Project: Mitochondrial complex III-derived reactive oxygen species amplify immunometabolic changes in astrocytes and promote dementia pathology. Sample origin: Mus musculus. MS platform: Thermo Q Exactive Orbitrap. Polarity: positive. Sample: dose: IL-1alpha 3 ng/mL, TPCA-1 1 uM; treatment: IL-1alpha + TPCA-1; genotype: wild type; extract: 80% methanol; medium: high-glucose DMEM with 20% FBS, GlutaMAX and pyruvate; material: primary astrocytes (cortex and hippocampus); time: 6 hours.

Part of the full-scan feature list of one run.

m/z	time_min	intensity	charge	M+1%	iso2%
156.077	2.28	5.5e4	-	-	-
290.268	2.28	5.5e4	-	-	-
464.336	2.28	4.8e4	-	-	-
384.310	2.28	4.5e4	-	-	-
135.101	2.28	4.4e4	-	-	-
223.154	2.28	4.3e4	-	-	-
555.395	2.28	4.0e4	-	-	-
190.107	2.28	3.8e4	-	-	-
466.297	2.28	3.8e4	-	-	-
237.874	2.28	3.6e4	-	-	-
582.423	2.28	3.5e4	-	-	-
531.327	2.28	3.3e4	-	-	-
466.329	2.30	2.6e5	-	-	-
369.078	2.30	1.8e5	1	22	-
482.360	2.30	1.7e5	1	26	-
527.296	2.30	6.9e4	-	-	-
452.312	2.30	6.4e4	-	-	-
210.170	2.30	6.2e4	-	-	-
542.322	2.30	6.1e4	-	-	-
203.139	2.30	6.0e4	-	-	-
90.091	2.30	6.0e4	-	-	-
305.303	2.30	5.3e4	-	-	-
439.301	2.30	4.8e4	-	-	-
444.368	2.30	4.3e4	-	-	-
151.061	2.30	4.0e4	-	-	-
202.122	2.30	3.8e4	-	-	-
271.166	2.30	3.1e4	-	-	-
482.324	2.32	3.9e5	1	30	-
300.289	2.32	3.5e5	1	25	-
464.313	2.32	1.6e5	-	-	-
442.352	2.32	1.4e5	1	36	-
534.295	2.32	9.2e4	1	52	-
516.305	2.32	8.5e4	-	-	-
327.201	2.32	4.5e4	-	-	-
478.328	2.32	3.7e4	-	-	-
152.070	2.32	3.4e4	-	-	-
370.294	2.34	3.3e5	1	25	-
480.308	2.34	2.2e5	1	31	-
175.119	2.34	1.4e5	-	-	-
386.326	2.34	1.0e5	-	-	-
282.279	2.34	9.9e4	-	-	-
328.175	2.34	5.9e4	-	-	-
169.133	2.34	5.1e4	-	-	-
358.294	2.34	3.2e4	-	-	-
574.315	2.34	3.1e4	-	-	-
344.227	2.36	4.0e5	1	16	-
304.299	2.36	1.9e5	-	-	-
438.320	2.36	9.2e4	-	-	-
298.273	2.36	8.1e4	-	-	-
205.097	2.36	6.8e4	-	-	-
524.274	2.36	4.8e4	-	-	-
309.203	2.36	4.0e4	-	-	-
504.307	2.36	3.9e4	-	-	-
491.360	2.36	3.7e4	-	-	-
304.248	2.36	3.4e4	-	-	-
468.308	2.38	4.3e5	1	24	-
438.297	2.38	2.0e5	-	-	-
368.279	2.38	7.2e4	-	-	-
269.211	2.38	4.8e4	-	-	-
300.201	2.40	3.8e5	1	17	-
283.174	2.40	1.5e5	-	-	-
454.292	2.43	1.3e5	1	25	-
246.242	2.43	9.5e4	-	-	-
279.090	2.43	6.5e4	-	-	-
204.113	2.43	4.1e4	-	-	-
189.123	2.43	3.6e4	-	-	-
287.221	2.43	3.5e4	-	-	-
416.336	2.45	9.3e4	-	-	-
199.119	2.45	6.6e4	-	-	-
343.295	2.45	4.9e4	-	-	-
209.138	2.45	3.8e4	-	-	-
490.290	2.45	3.5e4	-	-	-
344.279	2.47	1.3e5	1	24	-
179.128	2.47	5.2e4	-	-	-
161.117	2.47	3.2e4	-	-	-
100.112	2.49	7.8e4	-	-	-
272.258	2.49	6.0e4	-	-	-
318.279	2.49	4.3e4	-	-	-
452.276	2.49	3.6e4	-	-	-
454.328	2.49	3.2e4	-	-	-
239.148	2.51	3.6e5	1	12	-
272.131	2.51	2.4e5	1	18	-
88.076	2.51	9.7e4	-	-	-
342.263	2.51	5.1e4	-	-	-
186.112	2.51	3.1e4	-	-	-
100.076	2.53	3.4e5	-	-	-
256.175	2.53	2.6e5	-	-	-
414.320	2.53	1.1e5	-	-	-
192.159	2.55	3.8e4	-	-	-
331.204	2.57	2.7e5	1	21	-
348.325	2.57	5.4e4	-	-	-
353.186	2.57	3.5e4	-	-	-
174.149	2.60	4.9e4	-	-	-
279.047	2.60	3.3e4	-	-	-
280.055	2.62	2.0e5	-	-	-
100.039	2.62	4.7e4	-	-	-
221.030	2.62	3.3e4	-	-	-
220.022	2.62	3.1e4	-	-	-
263.028	2.64	1.8e5	-	-	-
302.305	2.64	5.6e4	-	-	-
218.211	2.64	3.2e4	-	-	-
517.330	2.66	3.5e5	-	-	-
212.149	2.66	1.3e5	-	-	-
500.303	2.66	1.2e5	1	29	-
217.104	2.66	8.4e4	-	-	-
522.286	2.66	8.1e4	-	-	-
482.293	2.66	6.9e4	-	-	-
204.105	2.66	6.6e4	-	-	-
464.282	2.68	1.2e5	1	29	-
388.305	2.68	7.5e4	1	26	-
281.295	2.68	5.0e4	-	-	-
544.267	2.68	3.6e4	-	-	-
316.248	2.70	5.7e4	-	-	-
386.289	2.73	1.3e5	1	24	-
518.335	2.73	7.4e4	-	-	-
172.097	2.73	6.6e4	-	-	-
138.091	2.73	4.8e4	-	-	-
526.313	2.73	4.7e4	-	-	-
152.082	2.73	3.4e4	-	-	-
104.107	2.75	8.4e4	-	-	-
524.298	2.75	6.1e4	-	-	-
239.079	2.75	4.6e4	-	-	-
198.052	2.77	4.3e4	-	-	-
314.232	2.77	3.9e4	-	-	-
86.024	2.77	3.5e4	-	-	-
222.052	2.77	3.1e4	-	-	-
353.047	2.81	1.2e5	1	20	-
190.143	2.81	9.2e4	-	-	-
384.274	2.81	4.4e4	-	-	-
134.081	2.86	4.6e4	-	-	-
320.294	2.88	2.2e5	1	21	-
267.145	2.88	7.6e4	-	-	-
360.274	2.90	1.3e5	1	21	-
143.081	2.90	4.5e4	-	-	-
245.186	2.90	3.2e4	-	-	-
266.172	2.92	3.1e5	-	-	-
302.243	2.92	2.5e5	1	16	-
168.123	2.92	2.5e5	-	-	-
288.216	2.92	2.0e5	1	17	-
173.078	2.92	1.7e5	-	-	-
358.258	2.92	1.1e5	1	21	-
300.216	2.92	5.1e4	-	-	-
190.089	2.92	4.1e4	-	-	-
198.185	2.92	3.4e4	-	-	-
83.063	2.92	3.4e4	-	-	-
118.090	2.92	3.1e4	-	-	-
450.321	2.95	2.4e5	1	27	-
286.201	2.95	8.7e4	-	-	-
414.299	2.95	8.1e4	-	-	-
472.303	2.95	7.4e4	1	37	-
231.124	2.95	6.9e4	-	-	-
148.993	2.95	5.9e4	-	-	-
176.128	2.95	4.1e4	-	-	-
141.066	2.95	4.0e4	-	-	-
175.086	2.95	3.6e4	-	-	-
197.077	2.95	3.2e4	-	-	-
74.060	2.97	2.4e5	-	-	-
432.310	2.97	1.5e5	1	31	-
332.242	2.97	1.3e5	1	19	-
467.347	2.97	1.2e5	1	27	-
124.024	2.97	8.2e4	-	-	-
183.061	2.99	1.8e5	-	-	-
129.102	2.99	1.4e5	-	-	-
274.201	2.99	8.4e4	-	-	-
230.175	2.99	6.6e4	-	-	-
207.081	2.99	5.4e4	-	-	-
225.072	2.99	4.9e4	-	-	-
224.087	2.99	4.6e4	-	-	-
212.164	2.99	3.7e4	-	-	-
330.227	2.99	3.5e4	-	-	-
164.017	2.99	3.1e4	-	-	-
209.052	3.01	6.5e4	-	-	-
146.019	3.01	3.9e4	-	-	-
199.001	3.01	3.8e4	-	-	-
184.181	3.01	3.1e4	-	-	-
176.105	3.04	3.3e4	-	-	-
142.948	3.10	6.7e4	-	-	-
185.023	3.10	6.5e4	-	-	-
533.324	3.10	4.2e4	-	-	-
118.082	3.10	3.3e4	-	-	-
81.025	3.12	1.6e5	-	-	-
79.016	3.16	1.1e5	-	-	-
107.967	3.16	8.7e4	-	-	-
79.002	3.16	4.3e4	-	-	-
243.064	3.19	1.1e5	1	13	-
79.002	3.19	7.8e4	-	-	-
124.964	3.19	3.9e4	-	-	-
158.038	3.21	7.7e4	-	-	-
226.939	3.21	7.2e4	-	-	-
393.297	3.21	4.7e4	-	-	-
245.971	3.21	4.1e4	-	-	-
153.066	3.21	3.5e4	-	-	-
112.539	3.21	3.3e4	-	-	-
79.025	3.23	3.3e5	-	-	-
184.060	3.23	1.2e5	-	-	-
266.975	3.23	3.2e4	-	-	-
159.031	3.25	1.2e5	-	-	-
123.050	3.25	7.3e4	-	-	-
117.102	3.25	4.3e4	-	-	-
120.052	3.25	4.2e4	-	-	-
136.021	3.25	3.6e4	-	-	-
208.154	3.25	3.2e4	-	-	-
239.025	3.27	8.6e4	-	-	-
89.071	3.27	3.2e4	-	-	-
272.150	3.27	3.1e4	-	-	-
96.048	3.29	2.3e5	-	-	-
204.035	3.29	7.5e4	-	-	-
121.047	3.29	4.9e4	-	-	-
167.081	3.29	3.3e4	-	-	-
80.948	3.31	9.1e4	-	-	-
101.003	3.31	4.6e4	-	-	-
203.183	3.31	4.5e4	-	-	-
123.047	3.31	3.2e4	-	-	-
124.052	3.33	1.1e5	-	-	-
120.052	3.33	4.5e4	-	-	-
83.016	3.33	3.6e4	-	-	-
94.032	3.35	1.4e5	-	-	-
751.544	3.35	3.3e4	-	-	-
99.074	3.35	3.3e4	-	-	-
96.064	3.38	3.8e4	-	-	-
438.378	3.38	3.1e4	-	-	-
124.063	3.40	3.9e4	-	-	-
82.945	3.40	3.8e4	-	-	-
120.043	3.40	3.2e4	-	-	-
79.028	3.44	2.0e5	-	-	-
124.052	3.44	1.5e5	-	-	-
164.082	3.44	1.2e5	-	-	-
119.060	3.44	5.3e4	-	-	-
164.930	3.46	3.7e4	-	-	-
230.247	3.48	6.0e4	-	-	-
79.041	3.48	3.6e4	-	-	-
161.092	3.53	3.9e4	-	-	-
167.092	3.59	1.9e5	-	-	-
336.289	3.64	4.6e4	-	-	-
167.092	3.66	2.5e5	1	9	-
150.058	3.66	5.7e4	-	-	-
260.185	3.75	3.2e5	1	14	-
140.082	3.81	5.4e4	-	-	-
188.091	3.88	4.8e4	-	-	-
197.103	3.88	4.3e4	-	-	-
223.117	3.90	2.1e5	1	10	-
126.066	3.90	1.0e5	-	-	-
245.099	3.95	4.0e5	1	10	-
240.144	3.95	1.3e5	-	-	-
263.096	3.95	4.0e4	-	-	-
302.196	3.97	1.0e5	-	-	-
84.057	4.01	3.4e4	-	-	-
170.072	4.06	8.9e4	-	-	-
151.071	4.08	5.0e4	-	-	-
202.086	4.08	3.9e4	-	-	-
202.216	4.10	3.2e4	-	-	-
170.071	4.12	3.4e4	-	-	-
79.029	4.15	2.3e5	-	-	-
153.078	4.15	1.2e5	1	10	11
170.087	4.15	8.3e4	-	-	-
258.169	4.15	4.1e4	-	-	-
214.087	4.17	1.0e5	1	13	-
124.076	4.19	1.0e5	-	-	-
171.078	4.21	6.1e4	-	-	-
154.086	4.21	5.9e4	-	-	-
274.054	4.21	3.9e4	-	-	-
196.077	4.23	6.8e4	-	-	-
172.088	4.28	3.6e4	-	-	-
374.170	4.32	1.2e5	-	-	-
440.053	4.34	6.2e4	-	-	-
84.057	4.34	4.3e4	-	-	-
79.024	4.36	3.6e4	-	-	-
272.185	4.38	1.3e5	1	16	-
304.211	4.38	1.3e5	1	14	-
456.985	4.41	4.1e4	-	-	-
399.027	4.43	2.7e5	1	22	-
86.024	4.43	4.0e4	-	-	-
478.079	4.43	3.9e4	-	-	-
753.083	4.45	5.6e4	1	56	-
500.062	4.45	3.6e4	1	41	-
148.097	4.47	2.9e5	-	-	-
590.463	4.47	5.0e4	-	-	-
195.123	4.47	3.9e4	-	-	-
416.250	4.47	3.8e4	-	-	-
168.065	4.49	5.4e4	-	-	-
415.000	4.49	5.2e4	-	-	-
459.085	4.51	9.3e4	1	35	-
459.035	4.51	3.9e4	-	-	-
170.096	4.56	1.4e5	-	-	-
142.086	4.60	4.6e4	-	-	-
159.076	4.62	9.8e4	-	-	-
162.058	4.67	3.3e4	-	-	-
206.117	4.75	3.5e4	-	-	-
182.033	4.78	8.3e4	-	-	-
118.122	4.78	4.8e4	-	-	-
207.081	4.80	8.7e4	-	-	-
112.087	4.80	3.6e4	-	-	-
130.155	4.80	3.1e4	-	-	-
248.169	4.82	8.9e4	-	-	-
466.315	4.82	3.3e4	-	-	-
244.154	4.84	1.2e5	-	-	-
84.057	4.84	3.1e4	-	-	-
176.105	4.87	3.5e4	-	-	-
175.029	4.89	4.9e4	-	-	-
266.138	4.89	4.1e4	-	-	-
164.017	4.89	4.0e4	-	-	-
496.339	4.96	9.6e4	-	-	-
283.103	4.96	5.6e4	-	-	-
524.371	4.96	5.5e4	-	-	-
240.101	4.96	4.4e4	-	-	-
137.082	4.96	4.2e4	-	-	-
305.085	4.98	4.4e4	-	-	-
151.061	5.00	9.9e4	-	-	-
150.112	5.02	9.9e4	-	-	-
111.092	5.02	5.3e4	-	-	-
204.993	5.05	5.4e4	-	-	-
176.037	5.13	5.0e4	-	-	-
160.133	5.16	1.7e5	-	-	-
513.303	5.20	3.2e4	-	-	-
289.033	5.22	3.2e4	-	-	-
251.077	5.25	3.1e5	1	10	-
137.046	5.25	2.7e5	1	6	-
273.059	5.25	1.3e5	-	-	-
224.029	5.27	8.1e4	1	19	-
284.087	5.27	3.9e4	-	-	-
366.040	5.27	3.1e4	-	-	-
325.064	5.29	5.1e4	1	25	-
223.009	5.29	4.0e4	-	-	-
309.130	5.29	3.3e4	-	-	-
303.082	5.29	3.2e4	-	-	-
84.057	5.33	3.4e4	-	-	-
134.117	5.36	3.7e5	1	7	-
197.001	5.36	8.9e4	-	-	-
257.113	5.38	3.3e4	-	-	-
190.050	5.42	6.7e4	-	-	-
183.076	5.49	2.6e5	1	8	-
222.084	5.49	2.3e5	1	10	-
155.081	5.49	3.7e4	-	-	-
128.953	5.56	2.8e5	-	-	-
276.180	5.56	2.2e5	1	15	-
236.095	5.56	6.7e4	-	-	-
115.086	5.58	1.1e5	-	-	-
144.927	5.58	6.4e4	-	-	-
135.055	5.58	3.7e4	-	-	-
326.207	5.67	3.4e4	-	-	-
148.042	5.69	9.6e4	-	-	-
115.063	5.71	4.2e5	1	4	-
177.074	5.71	2.4e5	1	7	-
228.122	5.71	7.0e4	-	-	-
176.037	5.71	4.3e4	-	-	-
152.022	5.73	2.4e5	-	-	-
249.107	5.73	1.6e5	-	-	-
237.083	5.73	1.3e5	-	-	-
231.145	5.73	9.0e4	-	-	-
330.165	5.73	5.9e4	-	-	-
255.093	5.73	5.0e4	-	-	-
158.030	5.73	4.5e4	-	-	-
170.117	5.73	3.8e4	-	-	-
155.092	5.73	3.5e4	-	-	-
173.116	5.73	3.2e4	-	-	-
265.106	5.73	3.2e4	-	-	-
278.059	5.75	7.0e4	-	-	-
360.062	5.75	4.3e4	-	-	-
114.069	5.78	2.1e5	1	15	9
166.072	5.78	6.5e4	-	-	-
168.946	5.78	3.2e4	-	-	-
114.073	5.80	5.5e4	-	-	-
352.967	5.80	3.8e4	-	-	-
197.128	5.82	1.4e5	-	-	-
192.101	5.82	4.6e4	-	-	-
128.953	5.86	2.6e5	-	-	-
118.082	5.86	3.9e4	-	-	-
330.973	5.89	6.6e4	1	25	32
263.027	5.89	4.8e4	-	-	-
304.962	5.89	3.2e4	-	-	-
262.977	5.91	7.4e4	-	-	-
210.079	5.91	6.0e4	-	-	-
286.996	5.91	5.4e4	-	-	-
269.010	5.91	3.5e4	-	-	-
329.006	5.93	1.7e5	-	-	-
225.020	5.93	8.6e4	1	27	28
412.976	5.93	4.1e4	-	-	-
307.029	5.93	3.7e4	-	-	-
268.132	5.93	3.5e4	-	-	-
223.041	5.95	1.6e5	1	22	32
181.031	5.95	4.9e4	-	-	-
350.018	5.95	4.7e4	1	37	44
313.000	5.95	4.7e4	-	-	-
203.006	5.95	4.7e4	-	-	-
164.930	5.95	3.4e4	-	-	-
267.031	5.95	3.4e4	-	-	-
284.959	5.95	3.1e4	-	-	-
199.041	5.97	7.7e4	-	-	-
264.017	5.97	5.8e4	-	-	-
308.007	5.97	5.1e4	-	-	-
84.057	5.97	4.2e4	-	-	-
240.120	5.97	4.1e4	-	-	-
311.020	5.97	4.0e4	-	-	-
184.030	5.97	3.7e4	-	-	-
222.959	5.97	3.3e4	-	-	-
146.019	6.02	6.5e4	-	-	-
243.983	6.02	6.3e4	-	-	-
209.052	6.02	6.2e4	-	-	-
226.082	6.02	5.1e4	-	-	-
102.128	6.04	1.8e5	-	-	-
